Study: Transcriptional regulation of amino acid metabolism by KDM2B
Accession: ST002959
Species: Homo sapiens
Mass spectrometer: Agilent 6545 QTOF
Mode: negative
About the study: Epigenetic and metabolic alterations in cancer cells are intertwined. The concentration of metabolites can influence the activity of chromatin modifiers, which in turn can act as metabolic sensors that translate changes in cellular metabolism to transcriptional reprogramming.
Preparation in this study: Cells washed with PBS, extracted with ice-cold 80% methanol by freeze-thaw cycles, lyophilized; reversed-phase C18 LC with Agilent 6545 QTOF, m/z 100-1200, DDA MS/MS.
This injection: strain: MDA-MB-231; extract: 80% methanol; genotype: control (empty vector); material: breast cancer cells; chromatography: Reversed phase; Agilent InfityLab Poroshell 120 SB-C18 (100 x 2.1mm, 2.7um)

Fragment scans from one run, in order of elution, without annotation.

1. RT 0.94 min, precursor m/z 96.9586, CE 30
96.9584; 1000
78.9574; 354
79.9556; 33
83.0459; 8
68.8884; 7

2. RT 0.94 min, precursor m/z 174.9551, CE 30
146.9609; 1000
101.0034; 165
146.0258; 147
100.0075; 96
118.9646; 86
145.0285; 82
130.9426; 66
72.9915; 47
75.0073; 42
147.9630; 16
117.0353; 16
130.0181; 10

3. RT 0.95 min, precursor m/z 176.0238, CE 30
146.9593; 1000
101.0037; 956
146.0259; 553
100.0078; 240
118.9649; 109
133.0295; 84
145.0287; 77
131.0137; 61
147.9630; 58
75.0074; 54
174.0090; 52
117.0353; 32
61.9866; 32
72.9916; 31
78.9574; 25
130.0181; 19
148.9650; 17
113.0008; 17
92.9947; 15
132.0338; 14
158.9247; 14
103.9190; 14

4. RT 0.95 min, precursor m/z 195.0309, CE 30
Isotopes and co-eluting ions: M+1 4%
160.8402; 1000
89.0033; 430
148.9837; 382
130.9909; 289
116.9993; 148
193.0153; 135
176.9792; 132
75.0074; 124
61.9871; 121
61.0087; 119
92.9275; 112
191.0015; 110
166.9426; 99
195.0327; 77
146.0259; 73

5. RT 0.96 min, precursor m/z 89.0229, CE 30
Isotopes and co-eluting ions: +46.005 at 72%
89.0232; 1000
59.0125; 182
71.4989; 140
60.9915; 113
78.5180; 80
78.3632; 75
80.6512; 73

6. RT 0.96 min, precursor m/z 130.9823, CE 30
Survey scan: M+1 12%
71.2102; 1000
102.9868; 377
50.2158; 347
82.5449; 339
64.3701; 325

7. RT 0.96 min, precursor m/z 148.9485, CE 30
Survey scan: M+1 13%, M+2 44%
120.9536; 1000
104.9587; 329
72.9491; 254
77.1085; 181

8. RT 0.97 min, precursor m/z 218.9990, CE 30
172.9925; 1000
142.9828; 452
114.9877; 121
170.9772; 119
173.9942; 103
143.9838; 44
191.0040; 33
159.8600; 31
112.9837; 29
161.8570; 27
150.9453; 22
146.9592; 22
103.9190; 22
101.0036; 21
68.9942; 19

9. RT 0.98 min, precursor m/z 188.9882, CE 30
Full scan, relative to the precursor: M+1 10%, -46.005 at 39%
142.9829; 1000
114.9874; 210
143.9837; 97
70.0204; 29
100.9526; 18
101.9499; 14
115.9880; 14
143.8643; 10

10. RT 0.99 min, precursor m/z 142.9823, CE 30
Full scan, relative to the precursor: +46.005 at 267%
114.9875; 1000
115.9880; 192
71.7490; 130
142.9829; 94
51.7123; 72
119.6172; 70
52.6236; 62

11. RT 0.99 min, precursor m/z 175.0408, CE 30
146.9609; 1000
118.9646; 88
146.0256; 32
101.0034; 27
61.9870; 26
147.9630; 17
100.0076; 15
145.0284; 13
130.9427; 12

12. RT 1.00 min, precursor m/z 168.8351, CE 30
168.8347; 1000
61.9866; 18
132.9538; 18

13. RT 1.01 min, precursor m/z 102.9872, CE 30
69.7569; 1000
74.9926; 325
98.3034; 136
79.3428; 133
52.3409; 128

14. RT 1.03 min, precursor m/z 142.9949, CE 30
75.0073; 1000
114.9875; 454
55.0167; 67
115.9880; 64
72.9496; 62
69.8822; 58

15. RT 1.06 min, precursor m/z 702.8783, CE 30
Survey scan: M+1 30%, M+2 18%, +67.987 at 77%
226.9658; 1000
158.9779; 685
294.9529; 158
112.9837; 108
227.9678; 92
142.9942; 50
159.9786; 48
248.9584; 24
295.9551; 23
180.9714; 22
130.9824; 19
114.9874; 17

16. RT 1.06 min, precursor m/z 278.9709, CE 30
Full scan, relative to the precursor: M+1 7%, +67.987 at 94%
75.0074; 1000
142.9959; 498
112.9847; 60
76.0106; 12

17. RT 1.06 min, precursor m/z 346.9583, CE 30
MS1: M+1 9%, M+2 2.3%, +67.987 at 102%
142.9942; 1000
75.0075; 494
112.9837; 178
143.9986; 17
210.9702; 13
76.0106; 10

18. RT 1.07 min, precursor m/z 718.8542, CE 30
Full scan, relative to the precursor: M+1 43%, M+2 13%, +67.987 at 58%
226.9653; 1000
174.9553; 969
242.9440; 954
158.9775; 709
112.9847; 484
310.9302; 146
446.8492; 135
294.9532; 126
142.9942; 109
227.9680; 98
248.9624; 96
180.9714; 84
159.9789; 66
293.0694; 49
238.9327; 48
367.9744; 46
410.0956; 45
245.8107; 40

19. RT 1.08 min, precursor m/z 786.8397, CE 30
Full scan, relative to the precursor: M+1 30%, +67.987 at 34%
226.9660; 1000
242.9444; 971
174.9556; 843
112.9848; 736
158.9780; 652
446.8417; 621
514.8327; 358
294.9535; 299
70.0282; 190
310.9302; 189
248.9624; 132
180.9714; 111
378.8553; 101
142.9942; 82
394.9179; 81
339.0191; 70
241.0876; 67
219.2668; 61

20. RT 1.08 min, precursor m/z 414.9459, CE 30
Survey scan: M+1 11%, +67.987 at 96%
142.9943; 1000
75.0074; 349
112.9848; 190
210.9673; 19
143.9986; 12
248.9960; 12

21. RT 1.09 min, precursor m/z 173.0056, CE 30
75.0074; 1000
105.0177; 283
142.9586; 36
94.9508; 28

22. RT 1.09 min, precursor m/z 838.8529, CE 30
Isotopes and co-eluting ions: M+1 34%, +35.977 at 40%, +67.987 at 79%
226.9659; 1000
112.9847; 609
158.9777; 397
294.9533; 339
248.9624; 107
180.9714; 107
412.8825; 103
142.9959; 97
227.9680; 73
362.9385; 57
344.8968; 55
75.0074; 44
480.8670; 43
295.9551; 33
526.8611; 31
504.9281; 27
597.9576; 25

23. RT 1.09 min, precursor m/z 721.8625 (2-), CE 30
112.9846; 1000
418.8488; 277
248.9621; 273
158.9775; 236
650.8018; 213
226.9660; 185
396.8678; 175
488.8581; 175
180.9714; 168
582.8168; 148
316.9479; 131
718.7988; 128
480.8759; 115
876.7148; 108
446.8407; 95
242.9445; 95
294.9532; 93
944.6910; 89
786.7371; 86
548.8622; 79
808.7252; 79
464.8553; 78

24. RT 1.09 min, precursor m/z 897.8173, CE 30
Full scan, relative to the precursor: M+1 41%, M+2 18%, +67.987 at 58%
112.9848; 1000
180.9718; 127
594.8493; 82
248.9624; 79
458.8774; 77
526.8611; 48
486.8432; 45
390.8923; 41
142.9959; 36
870.9801; 33
322.9034; 32
99.0126; 29
618.3093; 29
95.9387; 26

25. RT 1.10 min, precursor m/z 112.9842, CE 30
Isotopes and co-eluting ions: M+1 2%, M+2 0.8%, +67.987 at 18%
69.7179; 1000
68.9942; 200
101.2351; 135
90.3403; 127
53.5726; 123

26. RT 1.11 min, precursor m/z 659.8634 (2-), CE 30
92.9265; 1000
408.8217; 675
94.9235; 618
526.7686; 464
478.8026; 423
102.9551; 364
410.8206; 362
476.8127; 361
544.7789; 348
566.7082; 288
460.7923; 256
456.7502; 249
508.7567; 227
112.9844; 144
540.7289; 112
104.9526; 107
548.7281; 106
462.7902; 106
424.8002; 99
96.9212; 98
588.7184; 97
466.7816; 90

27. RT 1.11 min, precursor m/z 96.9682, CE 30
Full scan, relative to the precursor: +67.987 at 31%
78.9574; 1000
96.9683; 191

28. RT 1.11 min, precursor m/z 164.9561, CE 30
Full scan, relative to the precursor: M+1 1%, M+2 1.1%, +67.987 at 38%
96.9683; 1000
78.9574; 140

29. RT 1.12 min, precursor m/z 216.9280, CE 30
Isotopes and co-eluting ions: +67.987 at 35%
96.9683; 1000
78.9574; 288
198.9184; 106

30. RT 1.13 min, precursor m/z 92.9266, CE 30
92.9267; 1000

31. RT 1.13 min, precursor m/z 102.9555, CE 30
69.6545; 1000
74.9600; 450
62.9651; 245
57.4205; 210
52.5166; 202

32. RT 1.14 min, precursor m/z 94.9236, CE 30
94.9236; 1000
66.9320; 13
65.5867; 11

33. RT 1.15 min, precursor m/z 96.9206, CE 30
78.9574; 1000

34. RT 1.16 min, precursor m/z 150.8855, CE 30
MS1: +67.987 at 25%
92.9267; 1000

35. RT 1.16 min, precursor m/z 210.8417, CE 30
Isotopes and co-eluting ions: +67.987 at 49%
94.9236; 1000
92.9267; 998
152.8825; 33
150.8855; 10

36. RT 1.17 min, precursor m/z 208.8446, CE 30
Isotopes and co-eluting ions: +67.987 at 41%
92.9267; 1000
150.8853; 20

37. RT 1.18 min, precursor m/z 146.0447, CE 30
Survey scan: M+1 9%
102.0545; 1000
128.0343; 738
146.0440; 424
103.0583; 109
61.9482; 80

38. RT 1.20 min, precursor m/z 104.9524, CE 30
69.9393; 1000
72.9916; 595
76.9578; 338
103.0553; 189

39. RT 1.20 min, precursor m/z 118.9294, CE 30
61.9868; 1000
72.0074; 297
96.6972; 196
76.8970; 182
60.6926; 173
77.8173; 168

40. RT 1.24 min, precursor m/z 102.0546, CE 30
102.0545; 1000
74.9606; 29
59.0120; 29
74.0227; 25

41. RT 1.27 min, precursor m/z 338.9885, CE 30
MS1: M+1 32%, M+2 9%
96.9683; 1000
241.0130; 389
78.9574; 331
154.9275; 129
94.9236; 101
92.9267; 91
176.9344; 74
338.9896; 62
158.9246; 59
146.0441; 58
200.9213; 56
156.9238; 51
118.0492; 47
98.9728; 41
278.8608; 41
280.8551; 39
198.9165; 39
302.8678; 39
138.9790; 38
168.9887; 32
150.9788; 31
303.9614; 28

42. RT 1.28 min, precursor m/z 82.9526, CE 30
82.9526; 1000
66.9575; 45

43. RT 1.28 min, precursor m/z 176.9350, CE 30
78.9574; 1000
176.9346; 549
158.9247; 388
133.0294; 15
118.0495; 10

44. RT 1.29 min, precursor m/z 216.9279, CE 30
96.9683; 1000
78.9574; 295
198.9185; 99
168.0423; 14

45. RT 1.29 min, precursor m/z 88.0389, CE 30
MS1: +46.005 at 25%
88.0388; 1000
60.9915; 161
53.9096; 116
62.9092; 103
78.0535; 96
59.9065; 91

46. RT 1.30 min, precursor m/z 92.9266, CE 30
92.9267; 1000
72.0538; 23
56.4954; 16
54.1379; 16
63.3316; 15

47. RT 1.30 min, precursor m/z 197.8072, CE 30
197.8081; 1000
162.8380; 753
160.8402; 261
78.9573; 171
96.9682; 23
98.9724; 18
163.8381; 12
161.8410; 10

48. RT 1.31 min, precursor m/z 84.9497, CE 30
84.9500; 1000
68.9546; 47

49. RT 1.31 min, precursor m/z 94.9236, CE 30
94.9236; 1000
72.0138; 30
53.7688; 16
80.7158; 16

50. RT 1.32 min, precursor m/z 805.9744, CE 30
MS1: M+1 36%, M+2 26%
364.8605; 1000
92.9267; 658
94.9237; 445
322.8452; 423
503.9394; 314
262.9098; 237
436.8772; 225
628.0626; 211
650.0315; 193
78.9574; 186
607.0330; 185
238.9117; 161
401.9940; 159
340.8560; 156
282.0410; 154
575.9764; 147
507.9219; 133
96.9683; 125
323.0301; 113
382.8667; 109
402.9973; 109
545.9589; 109

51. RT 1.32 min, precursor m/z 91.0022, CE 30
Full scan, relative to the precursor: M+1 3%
72.9916; 1000
55.0562; 190
73.6922; 167
52.4762; 157

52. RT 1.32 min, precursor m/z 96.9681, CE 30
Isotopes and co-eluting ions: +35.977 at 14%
78.9574; 1000
96.9684; 177

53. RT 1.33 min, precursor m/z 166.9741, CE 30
78.9574; 1000
92.9266; 35
132.8663; 17
88.0389; 17
166.9750; 14

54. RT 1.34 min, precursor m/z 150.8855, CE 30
92.9267; 1000

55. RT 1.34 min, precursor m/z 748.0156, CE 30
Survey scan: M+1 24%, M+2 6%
628.0622; 1000
401.9938; 935
424.9742; 509
262.9097; 508
585.0495; 411
444.0043; 395
238.9114; 305
322.9308; 277
495.0244; 271
92.9265; 226
78.9569; 220
198.9163; 200
282.0370; 187
94.9234; 150
240.9283; 143
312.9473; 130
629.0594; 123
363.9572; 110
300.9480; 107
607.0330; 107
355.9325; 103
383.9847; 100

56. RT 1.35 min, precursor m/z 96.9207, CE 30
78.9574; 1000

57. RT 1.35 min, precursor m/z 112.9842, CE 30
68.9942; 1000
112.9848; 48
72.3255; 21

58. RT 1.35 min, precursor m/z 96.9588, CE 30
78.9574; 1000

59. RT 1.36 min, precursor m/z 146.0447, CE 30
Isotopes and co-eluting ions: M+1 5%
102.0543; 1000
128.0343; 525
146.0444; 383
70.6684; 229
93.8055; 71
54.8680; 69
104.8395; 64

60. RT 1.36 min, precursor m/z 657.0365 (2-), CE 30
628.0625; 1000
401.9938; 703
650.0309; 419
262.9102; 395
607.0251; 366
322.9314; 324
424.9743; 321
444.0049; 311
300.0486; 310
585.0516; 309
92.9267; 304
539.0676; 297
282.0366; 288
94.9234; 249
238.9084; 235
158.9245; 225
96.9683; 215
495.0134; 174
176.9347; 157
240.9279; 156
629.0629; 145
198.9158; 144

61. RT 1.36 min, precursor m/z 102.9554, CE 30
74.9606; 1000
71.9350; 973
82.0993; 731

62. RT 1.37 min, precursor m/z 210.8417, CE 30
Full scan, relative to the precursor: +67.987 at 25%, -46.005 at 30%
94.9236; 1000
92.9267; 984
152.8829; 29
124.0055; 18
150.8855; 17
112.9848; 14
75.0074; 13
159.8600; 12
161.8569; 12
96.9683; 10

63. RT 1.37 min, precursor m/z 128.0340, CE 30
128.0344; 1000
70.6701; 697
112.6620; 411
97.7162; 371
59.7310; 349
58.0681; 345
55.2473; 325
64.7296; 323
50.1770; 320
54.6171; 307
